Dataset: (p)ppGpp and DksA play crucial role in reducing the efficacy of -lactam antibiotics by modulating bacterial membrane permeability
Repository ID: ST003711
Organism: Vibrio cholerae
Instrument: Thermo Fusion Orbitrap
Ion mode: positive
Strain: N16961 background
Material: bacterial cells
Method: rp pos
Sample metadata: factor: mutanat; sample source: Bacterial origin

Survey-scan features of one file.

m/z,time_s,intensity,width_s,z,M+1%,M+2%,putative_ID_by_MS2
132.1496,31,1.2e5,5,-,-,-,
119.0191,33,6.6e5,7,-,-,-,
105.0035,33,5.6e5,7,-,-,-,
84.9599,33,4.1e5,7,-,-,-,
86.9929,33,3.4e5,7,-,-,-,
102.9704,33,3.3e5,7,-,-,-,
132.9983,33,2.9e5,7,-,-,-,
72.0810,33,2.9e5,11,-,-,-,
89.1075,33,2.6e5,5,-,-,-,C4H12N2 [M+H]+
148.9758,33,2.2e5,5,-,-,-,
133.0346,33,2.0e5,7,-,-,-,
116.9860,33,1.7e5,5,-,-,-,
285.1910,33,1.7e5,5,-,-,-,
130.9652,33,9.8e4,5,-,-,-,
120.9809,33,9.0e4,5,-,-,-,
145.0346,33,7.5e4,5,-,-,-,
239.1982,36,1.4e6,9,1,14,-,
297.2400,36,3.3e5,9,1,15,-,
283.2243,36,1.8e5,9,1,16,-,
136.0733,36,1.3e5,9,-,-,-,
309.2036,36,1.0e5,7,-,-,-,
161.0937,36,8.9e4,9,-,-,-,
255.1567,36,7.6e4,9,-,-,-,
216.9227,38,1.4e6,5,-,-,-,
467.1020,38,2.4e5,9,1,32,20,
155.0679,38,1.4e5,9,-,-,-,
255.1721,38,1.4e5,7,-,-,-,
393.0832,38,1.3e5,7,-,-,-,
313.2139,38,7.2e4,5,-,-,-,
141.0887,38,7.0e4,7,-,-,-,
142.9481,40,2.2e5,7,-,-,-,
157.1699,40,9.1e4,5,-,-,-,
283.0189,42,2.0e5,9,-,-,-,
253.0084,42,9.6e4,7,-,-,-,
148.0605,43,1.2e7,5,1,5,-,C5H9NO4 [M+H]+
130.0501,43,1.3e6,5,-,-,-,C5H8NO3+
98.9843,43,5.6e5,9,-,-,-,
216.0632,43,3.3e5,7,-,-,-,
247.0577,43,2.8e5,5,-,-,-,
102.0551,43,2.5e5,5,-,-,-,C4H8NO2+
84.0445,43,2.0e5,5,-,-,-,
147.0765,43,1.2e5,7,-,-,-,
449.1165,43,1.0e5,5,-,-,-,
118.0864,43,7.4e4,5,-,-,-,
90.0551,43,7.1e4,7,-,-,-,
320.1452,43,4.9e4,11,-,-,-,
250.0922,45,5.5e4,5,-,-,-,
292.1139,47,2.5e5,5,-,-,-,
369.1505,47,1.7e5,7,-,-,-,
173.0421,47,1.1e5,7,-,-,-,
116.0707,49,1.1e6,5,-,-,-,
235.0925,49,5.6e5,7,1,10,-,C8H15N2O6+
391.1824,49,3.5e5,7,-,-,-,C15H27N4O8+
217.0819,49,2.5e5,5,-,-,-,C8H13N2O5+
204.0867,49,2.2e5,9,-,-,-,
222.0972,49,1.8e5,7,-,-,-,
161.0921,49,1.7e5,5,-,-,-,C6H13N2O3+
325.1129,49,1.6e5,7,-,-,-,
608.0889,49,1.5e5,9,-,-,-,
244.0792,49,1.3e5,7,-,-,-,
360.1501,49,1.1e5,9,-,-,-,
262.1034,49,7.0e4,5,-,-,-,
70.0653,49,6.1e4,9,-,-,-,
465.1691,49,5.7e4,7,-,-,-,
381.0794,49,5.4e4,9,-,-,-,
347.1926,49,5.1e4,5,-,-,-,
365.1055,50,4.3e5,9,1,14,-,
527.1583,50,1.2e5,5,-,-,-,
249.1081,50,1.2e5,7,1,8,-,
131.1180,50,1.1e5,7,-,-,-,
219.0976,50,6.3e4,5,-,-,-,
276.1190,50,6.2e4,7,-,-,-,
157.0108,58,3.6e5,11,1,5,-,
218.9812,58,6.2e4,11,-,-,-,
306.9973,58,4.8e4,9,-,-,-,
189.0733,59,1.2e5,11,1,6,-,
293.0084,59,5.0e4,9,-,-,-,
157.0352,63,2.1e5,9,-,-,-,C4H13O2S2+
79.0214,65,3.2e6,9,1,2,5,
101.0034,65,5.3e5,11,1,3,5,
231.6134,65,3.3e5,9,2,19,-,
462.2195,65,2.1e5,7,1,22,-,
277.1031,65,1.1e5,20,1,12,-,
179.0171,65,7.5e4,9,-,-,-,C4H12NaO2S2+
162.9737,65,4.6e4,9,-,-,-,
152.0568,68,1.7e6,9,1,6,-,
303.1061,68,1.9e5,7,-,-,-,C10H11N10O2+
136.0618,68,5.8e4,12,-,-,-,
242.5620,68,5.1e4,9,-,-,-,
118.0864,70,9.4e5,9,1,7,-,
325.0881,70,2.6e5,9,1,11,-,
72.0809,70,2.2e5,9,1,5,-,
395.1423,70,7.1e4,9,-,-,-,
244.0928,70,6.9e4,23,-,-,-,
190.0125,70,5.9e4,9,-,-,-,
349.0544,70,4.4e4,11,-,-,-,
174.0387,72,3.1e5,9,1,6,-,
348.0704,72,3.0e5,19,1,12,-,
396.1126,72,1.0e5,7,-,-,-,
364.0653,72,8.2e4,9,-,-,-,
